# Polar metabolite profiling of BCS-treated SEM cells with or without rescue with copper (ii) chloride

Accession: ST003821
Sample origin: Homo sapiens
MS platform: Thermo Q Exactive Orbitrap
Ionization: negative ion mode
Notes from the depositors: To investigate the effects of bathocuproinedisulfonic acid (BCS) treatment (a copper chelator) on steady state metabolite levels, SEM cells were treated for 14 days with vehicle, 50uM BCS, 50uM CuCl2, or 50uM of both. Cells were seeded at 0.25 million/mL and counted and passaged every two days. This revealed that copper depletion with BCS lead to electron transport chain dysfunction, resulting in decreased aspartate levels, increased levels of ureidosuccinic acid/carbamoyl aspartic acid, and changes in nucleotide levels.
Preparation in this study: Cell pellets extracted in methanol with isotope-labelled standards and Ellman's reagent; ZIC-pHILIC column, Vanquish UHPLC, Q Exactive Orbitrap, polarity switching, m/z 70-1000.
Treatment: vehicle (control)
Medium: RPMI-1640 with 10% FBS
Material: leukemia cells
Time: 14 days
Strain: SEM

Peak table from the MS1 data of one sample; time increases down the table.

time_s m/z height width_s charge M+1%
131 275.165 3.8e5 7 1 9
131 356.027 3.3e5 8 1 10
131 321.001 2.6e5 9 - -
131 136.040 2.3e5 9 - -
131 289.932 2.2e5 7 - -
131 187.007 2.2e5 7 - -
131 289.145 2.2e5 12 - -
131 136.017 1.7e5 12 - -
131 233.039 1.6e5 10 - -
131 197.009 1.5e5 6 - -
131 183.005 1.3e5 7 - -
131 244.029 1.3e5 6 - -
131 389.126 1.3e5 13 - -
131 126.986 1.0e5 9 - -
131 335.041 1.0e5 7 - -
132 448.307 5.3e5 9 1 30
132 268.073 1.6e5 6 - -
133 182.038 9.6e5 9 - -
133 571.220 5.5e5 12 - -
133 225.008 4.6e5 7 1 22
133 159.103 3.6e5 12 - -
133 366.063 3.3e5 7 1 25
133 184.017 3.1e5 9 - -
133 184.035 2.6e5 9 - -
133 251.997 2.5e5 6 - -
133 322.074 2.3e5 9 1 19
133 155.071 1.8e5 39 - -
133 213.113 1.2e5 18 - -
133 336.227 1.2e5 12 - -
133 118.005 1.1e5 7 - -
134 312.055 1.6e6 7 - -
134 295.898 8.8e5 9 1 10
134 297.062 8.8e5 6 1 15
134 413.064 5.5e5 7 1 24
134 304.040 2.7e5 6 - -
134 327.124 1.3e5 16 - -
134 366.023 1.0e5 9 - -
134 380.038 1.0e5 6 - -
134 178.010 8.8e5 7 - -
134 331.192 7.2e5 21 - -
